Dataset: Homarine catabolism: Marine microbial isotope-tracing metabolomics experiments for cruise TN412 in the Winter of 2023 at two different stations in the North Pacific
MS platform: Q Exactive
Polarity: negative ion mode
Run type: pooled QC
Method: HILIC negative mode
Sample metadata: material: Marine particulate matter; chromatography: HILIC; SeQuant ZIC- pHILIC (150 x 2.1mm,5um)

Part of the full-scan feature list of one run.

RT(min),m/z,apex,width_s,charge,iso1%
24.82,271.938,1.0e6,15,-,-
24.82,663.807,1.0e6,15,-,-
24.82,780.760,7.3e5,13,-,-
24.82,769.771,5.4e5,25,-,-
24.82,694.807,5.3e5,24,-,-
24.82,655.791,4.0e5,18,-,-
24.82,760.094,4.0e5,5,-,-
24.82,417.895,4.0e5,12,-,-
24.82,644.299,2.9e5,7,-,-
24.82,111.974,2.2e5,10,-,-
24.83,590.815,1.6e6,27,-,-
24.83,537.833,1.4e6,21,-,-
24.83,719.765,1.1e6,23,-,-
24.83,495.842,8.9e5,22,-,-
24.83,580.813,8.8e5,16,-,-
24.83,246.942,8.5e5,27,-,-
24.83,716.789,8.4e5,28,-,-
24.83,468.856,7.1e5,29,-,-
24.83,454.352,7.1e5,22,-,-
24.83,85.003,6.3e5,26,-,-
24.83,145.978,4.4e5,14,-,-
24.83,602.308,4.4e5,13,-,-
24.83,349.884,4.0e5,7,-,-
24.83,112.039,2.4e5,10,-,-
24.85,184.967,5.9e6,39,-,-
24.85,791.740,3.3e6,22,-,-
24.85,613.800,2.8e6,26,-,-
24.85,696.776,2.3e6,21,-,-
24.85,860.047,1.1e6,13,-,-
24.85,866.717,6.5e5,13,-,-
24.85,101.035,3.9e5,15,-,-
24.85,226.904,3.0e5,14,-,-
24.85,557.842,2.7e5,12,-,-
24.85,622.317,2.7e5,8,-,-
24.85,243.919,2.4e5,6,-,-
24.85,94.003,2.3e5,9,-,-
24.85,87.019,2.2e5,9,-,-
24.86,188.939,2.7e7,40,-,-
24.86,368.884,2.2e6,28,-,-
24.86,825.729,1.4e6,26,-,-
24.86,507.836,1.2e6,28,-,-
24.86,633.796,8.8e5,26,-,-
24.86,73.028,3.7e5,67,-,-
24.86,886.726,3.4e5,8,-,-
24.88,86.024,1.3e6,59,-,-
24.88,431.868,8.3e5,27,-,-
24.88,739.429,5.3e5,8,-,-
24.88,111.055,4.5e5,27,-,-
24.88,303.909,4.5e5,21,-,-
24.89,125.035,1.2e6,27,-,-
24.89,124.051,6.1e5,8,-,-
24.89,193.072,2.7e5,5,-,-
24.91,91.029,2.1e6,35,-,-
24.92,109.040,3.9e6,23,-,-
24.92,135.030,2.6e5,9,-,-
24.96,62.996,4.5e6,25,-,-
